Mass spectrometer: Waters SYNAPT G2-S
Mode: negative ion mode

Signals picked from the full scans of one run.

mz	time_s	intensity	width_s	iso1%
102.957	40	2.0e3	9	-
164.927	41	1.5e3	8	-
262.853	41	9.5e2	9	-
170.997	42	5.4e3	6	-
184.877	42	5.4e3	8	-
162.839	42	2.5e3	4	-
220.853	42	2.2e3	6	-
186.874	42	2.0e3	9	11
219.845	42	1.9e3	6	-
222.850	42	1.5e3	6	-
221.843	42	1.2e3	6	-
279.856	42	1.2e3	13	-
92.928	42	9.3e2	4	-
82.954	44	9.5e2	7	-
330.880	47	1.2e3	6	-
378.917	47	9.7e2	8	-
310.930	47	9.5e2	6	-
466.854	47	8.7e2	7	-
190.928	48	9.5e2	8	-
174.956	49	1.0e4	5	-
194.905	49	4.5e3	5	-
150.916	49	3.4e3	5	-
304.913	49	3.4e3	3	-
166.910	49	3.3e3	5	-
324.862	49	2.9e3	3	-
130.966	49	2.8e3	5	-
240.910	49	2.0e3	5	-
320.885	49	1.6e3	3	-
244.887	49	1.5e3	5	-
148.900	49	1.5e3	7	-
239.903	49	1.4e3	5	-
272.882	49	1.2e3	7	-
408.821	49	1.1e3	3	-
392.849	49	9.6e2	4	-
146.939	49	9.5e2	6	-
243.879	50	3.2e3	5	-
339.867	50	3.1e3	4	23
289.885	50	2.1e3	5	-
124.991	50	1.4e3	4	-
226.877	50	1.4e3	5	27
152.003	50	1.2e3	3	-
321.856	50	9.3e2	6	-
536.882	53	1.7e3	6	-
468.895	53	1.7e3	6	-
238.931	53	1.5e3	11	-
298.942	53	1.4e3	9	-
426.922	53	9.8e2	8	-
332.921	53	9.6e2	8	-
248.960	54	1.8e4	10	4
316.947	54	1.2e4	9	6
180.973	54	5.9e3	11	4
520.908	54	5.1e3	9	11
604.869	54	1.9e3	7	-
656.882	54	1.5e3	8	-
306.918	54	1.4e3	8	-
456.899	54	1.1e3	7	-
157.012	54	1.1e3	9	-
672.856	54	1.0e3	6	-
592.873	54	9.5e2	8	-
510.880	54	8.6e2	8	-
112.986	55	1.5e4	361	3
384.934	55	8.6e3	9	7
452.921	55	6.6e3	9	11
588.895	55	3.3e3	8	13
374.906	55	1.1e3	7	-
724.869	55	1.0e3	6	-
366.929	55	8.9e2	12	-
254.918	57	1.1e3	5	-
158.910	61	8.7e2	7	-
304.913	62	1.7e3	9	-
190.928	62	1.2e3	19	-
194.905	63	3.7e3	58	-
150.916	63	2.8e3	35	-
466.854	63	1.5e3	50	-
394.890	63	1.2e3	24	-
324.862	63	1.1e3	9	-
148.900	63	1.1e3	48	-
326.903	63	1.1e3	46	-
258.916	63	1.0e3	10	-
146.939	63	9.0e2	9	-
460.837	63	8.8e2	14	-
166.910	64	2.5e3	33	-
398.866	64	2.3e3	69	16
330.879	64	2.0e3	81	-
240.911	64	1.9e3	77	-
226.877	64	9.9e2	80	-
244.887	65	1.3e3	80	-
430.838	65	1.2e3	59	-
272.882	66	1.2e3	76	-
184.877	66	1.1e3	46	-
534.841	87	1.5e3	84	-
514.894	184	1.1e3	9	-
168.989	241	1.2e3	20	-
295.139	247	1.2e3	3	-
588.895	251	2.0e3	165	-
360.912	255	1.0e3	123	-
582.878	269	1.1e3	61	-
518.868	272	1.5e3	237	-
298.942	273	1.1e3	234	-
514.891	277	1.5e3	227	-
213.964	278	1.1e4	10	11
456.898	280	9.1e2	30	-
656.882	291	8.8e2	16	-
378.917	294	3.2e3	386	13
382.894	297	1.1e3	86	-
292.925	306	8.9e2	174	-
586.855	307	1.2e3	156	-
168.989	308	2.5e3	29	-
304.913	314	1.3e3	223	-
207.012	319	8.8e2	9	-
310.930	320	3.1e3	384	-
306.918	323	1.0e3	118	-
130.966	326	3.2e3	411	-
446.904	328	1.8e3	251	-
195.064	332	8.6e2	6	-
146.961	339	1.8e3	280	-
450.881	339	1.6e3	266	-
224.938	339	1.4e3	65	-
174.956	340	1.1e4	400	-
242.943	344	4.3e3	390	-
241.054	373	1.2e3	6	-
209.080	381	5.2e3	9	13
187.098	381	3.8e3	9	10
277.066	381	2.0e3	10	9
125.097	381	1.0e3	7	-
345.054	381	9.8e2	5	-
413.041	381	8.8e2	7	-
514.282	391	1.3e3	5	-
150.002	396	5.9e3	6	9
171.102	403	1.4e3	10	-
273.062	406	1.3e3	21	-
102.957	406	8.9e2	49	-
255.069	410	1.3e3	7	-
201.113	412	1.0e3	6	-
421.258	412	9.4e2	7	35
223.095	413	9.7e2	5	-
423.273	415	1.3e3	4	-
154.947	415	1.0e3	169	-
437.253	423	2.3e3	4	-
423.274	423	1.6e3	4	36
421.257	426	1.7e3	6	-
165.979	429	5.5e5	5	6
555.869	429	4.5e4	5	24
354.947	429	3.3e4	5	17
134.007	429	1.7e4	5	8
394.886	429	9.4e3	9	19
559.862	429	7.2e3	5	31
295.937	429	2.6e3	5	-
233.966	429	1.5e3	5	-
398.879	429	1.0e3	9	28
150.002	430	2.0e3	12	9
181.974	432	3.0e3	12	-
263.877	435	8.9e2	11	-
269.085	439	1.6e3	7	-
215.129	441	1.8e3	5	-
237.111	441	1.5e3	5	-
421.258	442	2.1e3	6	19
489.246	442	1.1e3	8	-
423.274	443	6.0e3	4	26
491.261	443	2.9e3	4	30
435.238	446	1.1e5	3	21
525.206	446	1.7e4	3	26
503.224	446	1.4e4	4	27
457.219	446	9.1e3	4	26
391.248	446	8.5e3	4	28
593.194	446	6.0e3	5	-
661.180	446	3.0e3	3	31
419.243	446	1.7e3	4	-
515.178	446	1.1e3	5	-
797.155	446	9.5e2	3	-
723.148	446	8.9e2	3	-
487.231	446	8.7e2	3	-
729.167	447	2.2e3	4	41
493.195	447	9.6e2	4	-
242.176	449	1.1e4	5	-
264.158	449	2.6e3	5	-
405.263	450	3.5e3	4	36
473.250	450	1.8e3	4	-
283.264	450	1.2e3	197	-
407.279	454	1.7e3	3	-
437.253	457	5.5e4	4	23
459.235	457	1.6e4	5	-
617.190	457	2.2e3	4	-
329.233	457	9.6e2	5	-
405.264	460	2.9e5	5	21
275.026	460	1.1e5	5	9
473.251	460	1.0e5	5	22
189.973	460	2.4e4	5	-
541.238	460	2.0e4	5	26
451.269	460	1.8e4	5	28
609.225	460	1.2e4	5	27
191.970	460	8.7e3	5	-
343.013	460	6.5e3	5	-
677.211	460	5.9e3	5	-
463.222	460	4.8e3	5	-
535.221	460	3.7e3	5	-
745.198	460	2.8e3	5	-
411.000	460	1.5e3	5	-
813.185	460	1.4e3	5	-
327.163	461	9.6e2	19	-
274.884	465	1.2e3	10	-
419.243	467	3.7e3	4	23
401.233	467	3.0e3	5	-
487.229	467	1.8e3	5	32
403.247	467	1.3e3	4	-
283.100	467	1.1e3	10	-
475.266	470	3.4e5	3	23
543.253	470	3.6e4	3	-
465.237	470	2.9e4	3	-
455.290	471	1.1e4	7	12
325.147	471	2.2e3	15	17
815.564	472	4.0e6	5	52
407.363	472	2.6e5	6	6
507.204	472	2.5e5	5	31
407.311	472	5.9e4	5	25
408.108	472	5.7e4	6	-
371.258	472	2.8e4	5	25
389.269	472	2.5e4	5	25
405.263	472	1.5e4	5	12
407.813	472	1.2e4	6	-
407.871	472	1.1e4	6	-
505.209	472	7.6e3	5	-
369.242	472	3.9e3	5	-
408.603	472	3.6e3	5	-
447.133	472	3.5e3	6	24
355.227	472	3.2e3	4	-
387.253	472	2.5e3	8	-
331.226	472	1.7e3	4	-
817.972	472	1.2e3	5	-
388.258	472	1.1e3	4	-
637.877	472	1.0e3	5	-
813.548	472	9.5e2	5	-
407.279	474	4.5e7	4	22
837.546	474	1.1e6	6	50
815.685	474	9.2e4	5	-
408.049	474	3.8e4	6	-
408.227	474	1.6e4	5	-
408.254	474	1.6e4	4	-
409.191	474	8.6e3	7	-
853.519	474	7.6e3	6	46
834.536	474	1.2e3	6	101
898.487	474	1.1e3	6	-
453.284	475	3.1e5	8	22
465.238	475	3.9e4	4	23
492.256	475	1.5e4	8	-
407.827	475	6.5e3	7	-
194.906	475	5.6e3	5	-
443.255	475	4.8e3	7	28
897.503	475	1.8e3	8	-
524.357	475	8.7e2	9	-
1053.179	475	8.6e2	6	-
475.266	476	2.9e5	5	23
905.532	476	2.6e4	4	50
547.196	476	1.1e4	6	42
503.266	476	6.8e3	6	29
519.293	476	3.9e3	3	-
421.258	476	3.0e3	4	-
899.514	476	2.9e3	6	-
977.463	476	2.1e3	3	46
967.502	476	1.7e3	4	53
543.253	477	3.2e4	5	25
611.240	477	1.6e4	6	31
537.236	477	5.1e3	5	33
974.522	477	5.0e3	4	26
1041.505	477	3.6e3	5	63
605.223	477	2.5e3	5	35
615.183	477	2.0e3	6	43
601.212	477	1.4e3	11	-
679.227	478	7.4e3	6	31
747.213	478	2.8e3	5	36
533.224	478	1.9e3	6	-
673.210	478	1.5e3	5	43
815.201	478	1.4e3	5	-
741.196	478	1.0e3	5	40
417.227	478	9.0e2	4	-
242.943	479	9.5e2	5	-
677.211	481	4.3e3	4	39
613.167	481	2.1e3	3	38
603.207	481	2.0e3	6	28
745.197	481	1.9e3	6	-
427.245	481	1.7e3	5	-
671.194	481	9.0e2	7	-
405.264	482	5.5e5	3	22
473.251	482	1.3e5	5	24
451.269	482	3.1e4	5	26
835.530	482	2.3e4	5	47
833.515	482	2.1e4	3	48
541.238	482	2.0e4	5	30
813.548	482	1.4e4	5	46
609.225	482	1.0e4	3	32
811.533	482	1.0e4	3	55
545.181	482	7.1e3	5	38
463.222	482	6.6e3	3	-
903.515	482	6.1e3	5	52
535.221	482	3.7e3	6	32
387.253	482	3.6e3	5	35
969.488	482	3.3e3	3	-
971.503	482	2.9e3	5	45
501.251	482	2.3e3	3	-
490.240	482	2.2e3	6	-
375.253	482	2.0e3	5	34
505.189	482	1.8e3	5	-
1039.491	482	1.7e3	5	-
517.277	482	1.6e3	5	-
531.207	482	1.2e3	6	-
489.223	482	1.2e3	3	-
975.447	482	8.7e2	5	-
453.284	483	9.6e4	5	24
837.545	483	6.0e4	5	47
815.563	483	4.3e4	5	48
421.258	483	1.6e4	4	26
443.240	483	5.4e3	4	-
906.535	483	3.8e3	5	-
974.522	483	2.0e3	5	-
429.260	483	1.6e3	7	-
389.268	483	1.3e3	6	-
637.165	485	8.8e2	6	-
401.232	487	6.7e3	4	-
112.986	487	2.8e3	15	-
315.181	487	1.8e3	4	-
180.973	488	9.8e2	17	-
174.956	489	3.3e3	16	-
248.960	489	2.2e3	15	-
419.279	489	1.5e3	3	-
316.947	489	1.4e3	10	-
283.110	490	2.1e3	11	16
284.965	490	1.5e3	6	16
243.160	490	1.3e3	3	-
451.269	491	7.6e4	3	23
813.545	491	4.7e3	5	43
339.163	491	1.3e3	22	20
441.240	491	1.2e3	3	-
297.117	491	8.7e2	8	23
811.533	492	9.4e3	4	53
463.222	492	5.4e3	4	-
677.211	492	4.6e3	6	31
745.197	492	2.2e3	6	29
836.533	492	2.1e3	6	-
490.239	492	1.8e3	6	-
501.251	492	1.8e3	6	-
421.258	492	1.5e3	4	-
635.150	492	1.3e3	6	-
603.208	493	1.7e3	11	37
385.237	493	1.5e3	5	-
671.194	493	1.0e3	10	-
479.202	493	1.0e3	4	-
739.181	493	9.1e2	6	-
389.232	494	1.0e4	4	-
223.134	494	2.1e3	4	-
681.153	494	1.2e3	11	43
482.293	497	1.3e3	11	27
833.514	498	6.3e4	3	47
901.501	498	1.4e4	4	57
609.224	498	1.0e4	5	27
463.222	498	9.1e3	5	25
1037.476	498	2.1e3	10	63
895.482	498	1.2e3	3	61
405.264	499	6.0e5	4	21
473.251	499	1.7e5	5	23
451.268	499	2.8e4	4	28
811.532	499	1.9e4	4	47
541.237	499	1.8e4	5	33
545.180	499	1.8e4	5	41
419.242	499	1.4e4	4	-
505.188	499	4.9e3	4	37
969.488	499	4.8e3	7	57
613.167	499	4.1e3	5	36
490.240	499	3.7e3	4	31
535.221	499	3.5e3	5	29
973.431	499	2.9e3	7	62
441.225	499	2.7e3	3	-
501.251	499	2.4e3	4	36
517.277	499	2.0e3	7	29
489.223	499	1.6e3	7	-
531.208	499	1.3e3	5	34
891.471	499	1.2e3	4	-
813.187	499	1.1e3	12	-
387.254	500	2.6e3	4	-
635.150	500	1.2e3	6	42
373.238	500	1.2e3	4	-
401.232	500	9.1e2	6	-
321.145	501	1.9e3	4	-
403.248	502	1.1e4	4	26
293.179	502	6.1e3	13	16
471.235	502	3.2e3	4	32
391.284	504	6.0e3	5	-
459.271	504	2.2e3	5	-
421.258	507	8.5e4	5	23
387.253	507	4.9e3	5	-
375.253	507	2.0e3	5	-
455.239	507	1.1e3	7	-
248.960	509	2.2e3	25	-
401.232	510	3.2e3	4	27
130.966	510	1.1e3	48	-
165.979	510	1.1e3	5	-
176.895	510	9.2e2	4	-
274.885	513	2.8e3	75	19
403.247	513	2.1e3	4	-
236.105	513	1.1e3	7	-
279.614	513	1.0e3	27	-
